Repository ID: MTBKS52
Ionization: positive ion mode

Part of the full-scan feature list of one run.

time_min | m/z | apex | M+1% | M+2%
15.20 | 600.548 | 2.7e1 | - | -
15.20 | 702.688 | 1.7e1 | - | -
15.21 | 590.569 | 4.3e1 | - | -
15.21 | 579.578 | 3.0e1 | - | -
15.21 | 506.262 | 2.2e1 | - | -
15.21 | 167.990 | 1.8e1 | - | -
15.21 | 113.521 | 1.6e1 | - | -
15.21 | 486.503 | 1.2e1 | - | -
15.22 | 604.592 | 3.9e1 | - | -
15.22 | 625.661 | 1.3e1 | - | -
15.23 | 662.672 | 3.0e1 | - | -
15.23 | 518.471 | 2.4e1 | - | -
15.23 | 480.463 | 2.4e1 | - | -
15.23 | 541.553 | 2.0e1 | - | -
15.23 | 515.388 | 1.3e1 | - | -
15.23 | 601.565 | 1.3e1 | - | -
15.23 | 137.973 | 1.3e1 | - | -
15.23 | 483.487 | 1.2e1 | - | -
15.24 | 548.520 | 3.7e1 | - | -
15.24 | 580.582 | 3.6e1 | - | -
15.24 | 715.201 | 2.2e1 | - | -
15.24 | 561.512 | 2.2e1 | - | -
15.24 | 647.632 | 1.8e1 | - | -
15.24 | 651.665 | 1.8e1 | - | -
15.24 | 102.127 | 1.1e1 | - | -
15.24 | 640.133 | 9.8e0 | - | -
15.24 | 698.669 | 8.1e0 | - | -
15.25 | 620.625 | 4.3e1 | - | -
15.25 | 338.344 | 3.4e1 | - | -
15.25 | 664.680 | 3.0e1 | - | -
15.25 | 484.492 | 2.8e1 | - | -
15.25 | 241.890 | 2.4e1 | - | -
15.25 | 136.023 | 1.6e1 | - | -
15.25 | 464.431 | 1.2e1 | - | -
15.26 | 114.015 | 3.1e1 | - | -
15.26 | 619.606 | 2.8e1 | - | -
15.26 | 674.661 | 2.4e1 | - | -
15.26 | 103.959 | 2.2e1 | - | -
15.26 | 563.537 | 1.8e1 | - | -
15.26 | 636.654 | 2.8e1 | - | -
15.26 | 660.650 | 2.6e1 | - | -
15.26 | 638.683 | 2.1e1 | - | -
15.26 | 535.503 | 2.0e1 | - | -
15.26 | 167.987 | 1.6e1 | - | -
15.27 | 510.496 | 4.3e1 | 48 | -
15.27 | 593.606 | 3.3e1 | - | -
15.27 | 146.984 | 3.2e1 | - | -
15.27 | 600.556 | 2.4e1 | - | -
15.27 | 498.512 | 2.2e1 | - | -
15.27 | 185.992 | 1.8e1 | - | -
15.27 | 531.450 | 1.3e1 | - | -
15.27 | 112.967 | 9.5e0 | - | -
15.28 | 552.555 | 4.4e1 | - | -
15.28 | 650.664 | 3.4e1 | - | -
15.28 | 182.191 | 1.8e1 | - | -
15.28 | 530.477 | 1.7e1 | - | -
15.28 | 533.490 | 1.5e1 | - | -
15.29 | 589.567 | 2.6e1 | - | -
15.29 | 609.617 | 2.5e1 | - | -
15.29 | 688.675 | 2.2e1 | - | -
15.29 | 687.684 | 1.1e1 | - | -
15.30 | 284.912 | 4.4e1 | - | -
15.30 | 506.477 | 3.2e1 | - | -
15.30 | 525.530 | 2.4e1 | - | -
15.30 | 676.694 | 2.2e1 | - | -
15.30 | 778.539 | 2.0e1 | - | -
15.30 | 497.487 | 1.7e1 | - | -
15.30 | 125.970 | 1.0e1 | - | -
15.31 | 145.957 | 5.0e1 | - | -
15.31 | 522.509 | 4.6e1 | - | -
15.31 | 539.199 | 3.2e1 | - | -
15.31 | 602.581 | 2.8e1 | - | -
15.31 | 572.514 | 2.6e1 | - | -
15.31 | 662.672 | 2.1e1 | - | -
15.31 | 102.507 | 1.5e1 | - | -
15.31 | 452.415 | 1.4e1 | - | -
15.31 | 270.089 | 1.3e1 | - | -
15.31 | 109.519 | 8.3e0 | - | -
15.31 | 186.985 | 5.3e1 | - | -
15.31 | 616.586 | 3.9e1 | - | -
15.31 | 661.662 | 2.3e1 | - | -
15.31 | 485.303 | 1.5e1 | - | -
15.31 | 466.274 | 1.5e1 | - | -
15.31 | 483.287 | 1.1e1 | - | -
15.31 | 705.713 | 1.1e1 | - | -
15.32 | 562.539 | 4.7e1 | - | -
15.32 | 638.659 | 3.3e1 | - | -
15.32 | 114.019 | 2.9e1 | - | -
15.32 | 523.516 | 2.6e1 | - | -
15.32 | 605.584 | 2.4e1 | - | -
15.32 | 603.574 | 2.2e1 | - | -
15.32 | 158.963 | 1.6e1 | - | -
15.32 | 569.601 | 1.5e1 | - | -
15.32 | 575.400 | 7.7e0 | - | -
15.33 | 526.537 | 4.6e1 | - | -
15.33 | 648.648 | 4.6e1 | - | -
15.33 | 650.656 | 3.5e1 | - | -
15.33 | 215.892 | 1.0e1 | - | -
15.34 | 632.616 | 3.9e1 | - | -
15.34 | 639.660 | 2.3e1 | - | -
